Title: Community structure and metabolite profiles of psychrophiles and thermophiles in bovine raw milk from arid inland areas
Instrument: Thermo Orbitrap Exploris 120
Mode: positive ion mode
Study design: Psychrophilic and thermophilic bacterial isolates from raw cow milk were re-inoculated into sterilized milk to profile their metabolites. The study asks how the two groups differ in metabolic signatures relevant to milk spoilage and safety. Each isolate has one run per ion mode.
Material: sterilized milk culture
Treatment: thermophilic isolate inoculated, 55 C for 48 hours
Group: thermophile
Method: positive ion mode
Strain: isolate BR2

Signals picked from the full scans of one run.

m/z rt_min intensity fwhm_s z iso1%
796.5719 5.80 2.1e5 2 1 46
300.3271 5.80 2.0e5 3 - -
237.6060 5.80 1.3e5 2 - -
236.1069 5.80 1.0e5 2 - -
476.3249 5.80 9.8e4 2 - -
399.8511 5.80 5.2e4 9 - -
352.1249 5.80 5.1e4 8 - -
563.1863 5.81 3.5e5 3 1 27
414.2165 5.81 1.6e5 2 - -
387.1944 5.81 1.4e5 3 - -
558.2309 5.81 1.3e5 3 - -
407.3030 5.81 1.0e5 3 - -
409.1762 5.81 9.8e4 2 - -
449.3497 5.81 6.6e4 3 - -
363.1968 5.81 6.3e4 10 - -
118.5279 5.81 6.3e4 2 - -
476.3703 5.81 6.1e4 5 - -
541.2043 5.81 5.4e4 2 - -
425.2160 5.81 5.3e4 12 - -
143.9595 5.81 5.2e4 29 - -
412.3278 5.81 4.7e4 4 - -
358.3328 5.81 2.5e5 2 1 25
112.5200 5.81 1.2e5 7 - -
586.2627 5.81 9.4e4 3 - -
301.0762 5.81 5.7e4 7 - -
595.9216 5.81 4.9e4 5 - -
302.1219 5.82 1.5e5 2 - -
277.1785 5.82 1.2e5 3 - -
847.9019 5.82 7.1e4 3 - -
237.1857 5.82 5.8e4 5 - -
429.3739 5.82 5.0e4 11 - -
347.1713 5.82 1.5e5 2 - -
454.3701 5.82 1.1e5 2 - -
255.1962 5.82 9.1e4 3 - -
369.1530 5.82 8.0e4 2 - -
908.5402 5.83 5.2e4 8 - -
362.2682 5.83 6.2e4 3 - -
259.1545 5.83 5.9e4 3 - -
771.5163 5.83 4.9e4 8 - -
126.0553 5.84 6.1e4 20 - -
261.1820 5.84 5.0e4 1 - -
209.1543 5.84 1.5e5 3 - -
135.0803 5.85 1.5e5 1 - -
457.4018 5.85 6.0e4 2 - -
557.5631 5.85 5.3e4 6 - -
256.5835 5.85 9.2e4 3 - -
235.1699 5.85 6.8e4 25 - -
431.3554 5.85 6.4e4 2 - -
155.9752 5.85 5.1e4 2 - -
119.0836 5.86 2.8e5 3 - -
446.2553 5.86 2.0e5 3 - -
515.2768 5.86 1.6e5 3 - -
430.3540 5.86 1.3e5 2 - -
279.2854 5.86 1.3e5 5 - -
476.2661 5.86 1.1e5 3 - -
483.2506 5.86 1.0e5 2 - -
398.3272 5.86 9.7e4 3 2 47
672.4295 5.86 9.5e4 2 - -
257.0827 5.86 9.5e4 3 - -
503.3136 5.86 6.8e4 2 - -
700.4988 5.86 6.4e4 9 - -
502.2818 5.86 6.4e4 2 - -
100.0140 5.86 6.2e4 1 - -
231.1248 5.86 5.7e4 2 - -
715.4305 5.86 5.1e4 8 - -
759.2243 5.86 5.0e4 11 - -
281.1392 5.86 4.9e5 3 1 20
867.3738 5.86 3.7e5 2 1 57
135.0808 5.86 2.9e5 2 1 12
458.2552 5.86 2.8e5 3 1 32
473.2661 5.86 2.7e5 3 1 34
299.1497 5.86 1.2e5 3 - -
488.3021 5.86 1.1e5 5 - -
236.5690 5.86 1.1e5 2 - -
309.2069 5.86 9.2e4 4 - -
531.2761 5.86 8.2e4 1 - -
510.1353 5.86 7.2e4 2 - -
518.1368 5.86 5.9e4 1 - -
486.2870 5.86 5.8e4 3 - -
526.4330 5.86 5.4e4 18 - -
133.0654 5.86 5.2e4 1 - -
397.2022 5.86 3.3e5 3 1 34
295.1186 5.86 2.6e5 3 - -
255.5831 5.86 1.5e5 2 - -
372.3488 5.86 1.3e5 2 - -
165.0762 5.86 1.3e5 2 - -
236.0700 5.86 9.7e4 2 - -
298.3113 5.86 8.8e4 2 - -
505.1827 5.86 5.4e4 2 - -
388.3437 5.86 4.9e4 6 - -
343.7885 5.87 7.6e4 6 - -
145.9859 5.87 4.8e4 27 - -
300.3272 5.87 1.3e5 3 - -
306.2438 5.87 1.2e5 2 - -
346.2365 5.87 1.0e5 3 - -
235.0698 5.87 9.3e4 2 - -
215.1260 5.87 7.8e4 10 - -
593.9460 5.87 6.5e4 5 - -
766.5241 5.88 2.9e5 2 1 57
279.2327 5.88 1.7e5 5 - -
554.2746 5.88 1.0e5 4 - -
745.5498 5.88 8.1e4 3 - -
351.2752 5.88 5.5e4 3 - -
820.5364 5.88 5.4e4 3 - -
124.0397 5.88 5.0e4 17 - -
439.3908 5.88 2.1e5 2 1 22
352.3205 5.88 7.3e4 4 - -
692.4148 5.88 4.8e4 1 - -
377.7042 5.88 4.7e4 8 - -
312.3272 5.89 5.1e5 27 1 23
423.2003 5.89 2.9e5 2 1 31
373.2572 5.89 1.1e5 3 - -
396.3462 5.89 5.6e4 3 - -
456.8350 5.89 4.9e4 2 - -
418.2448 5.89 1.1e5 2 - -
412.3800 5.89 7.5e4 2 - -
388.3798 5.89 7.5e4 5 - -
446.2762 5.89 5.7e4 2 - -
281.2960 5.90 1.3e5 3 - -
330.9296 5.90 8.5e4 4 3 48
295.1910 5.90 8.1e4 3 - -
221.1907 5.90 6.6e4 5 - -
368.3019 5.90 6.4e4 3 - -
408.3534 5.90 5.4e4 2 - -
239.2013 5.90 5.3e4 6 - -
292.2273 5.90 4.6e4 3 - -
278.2100 5.90 4.6e5 4 - -
132.5315 5.90 7.2e4 16 - -
113.0600 5.91 2.9e5 5 - -
344.3534 5.91 2.8e5 6 - -
315.1214 5.91 1.0e5 3 - -
383.6160 5.91 5.8e4 7 - -
221.9946 5.91 5.2e4 16 - -
346.2236 5.91 2.1e5 4 - -
395.1690 5.91 7.4e4 4 - -
318.1921 5.92 4.4e5 4 1 16
301.1655 5.92 2.4e5 4 - -
252.1239 5.92 1.9e5 3 - -
279.2134 5.92 7.7e4 4 - -
837.6230 5.92 6.1e4 2 - -
401.3463 5.92 5.2e4 3 - -
419.3150 5.92 2.9e5 3 2 39
311.1844 5.92 9.7e4 3 - -
709.4800 5.92 4.9e4 4 - -
297.2434 5.93 2.8e5 5 1 24
253.1443 5.93 9.3e4 2 - -
337.2365 5.93 1.2e5 4 - -
593.4433 5.93 6.5e4 10 - -
290.2100 5.94 3.8e5 3 1 15
268.2280 5.94 2.9e5 3 1 19
251.1649 5.94 1.3e5 2 - -
290.2853 5.94 5.1e4 3 - -
291.1956 5.94 4.9e4 8 - -
274.0931 5.94 4.7e4 8 - -
577.2020 5.95 1.6e5 3 1 32
572.2472 5.95 9.7e4 3 - -
263.2015 5.95 7.4e4 4 - -
600.2785 5.95 7.3e4 4 - -
198.1859 5.95 6.1e4 8 - -
355.0712 5.95 5.2e4 7 - -
251.2014 5.95 6.3e4 8 - -
307.2488 5.95 5.6e4 3 - -
541.1226 5.95 5.2e4 5 - -
478.8479 5.95 5.0e4 10 - -
751.6214 5.96 3.8e5 3 1 50
518.3776 5.96 7.7e4 19 - -
389.2337 5.96 3.2e5 3 1 25
328.3222 5.96 2.5e5 3 1 23
411.2158 5.96 1.9e5 3 1 28
288.2543 5.96 1.2e5 3 - -
303.1348 5.96 5.7e4 2 - -
726.4649 5.96 4.8e4 1 - -
329.2313 5.97 8.1e4 4 - -
711.3108 5.97 6.2e4 3 - -
358.3329 5.97 3.4e5 2 1 23
209.1907 5.97 2.6e5 4 1 22
688.2348 5.97 1.7e5 3 1 32
250.2174 5.97 6.5e4 4 - -
689.0061 5.97 6.0e4 9 - -
275.2015 5.97 6.0e4 5 - -
129.0662 5.97 5.8e4 11 - -
817.6536 5.97 5.0e4 8 - -
356.3536 5.98 2.5e5 3 1 26
328.3586 5.98 1.6e5 3 - -
191.1437 5.98 1.5e5 3 - -
281.1394 5.98 1.3e5 3 - -
119.0859 5.98 1.2e5 3 - -
191.1800 5.98 9.6e4 5 - -
683.2790 5.98 7.8e4 2 - -
846.4450 5.98 7.4e4 1 - -
454.1723 5.98 6.9e4 2 - -
295.1185 5.98 6.1e4 3 - -
330.2507 5.98 6.0e4 5 - -
789.6781 5.98 5.6e4 3 - -
240.1028 5.98 5.5e4 1 - -
400.3798 5.98 5.5e4 2 - -
748.6233 5.98 4.7e4 8 - -
397.2020 5.98 9.5e4 3 - -
314.3065 5.99 4.7e5 3 1 22
186.1858 5.99 1.5e5 3 - -
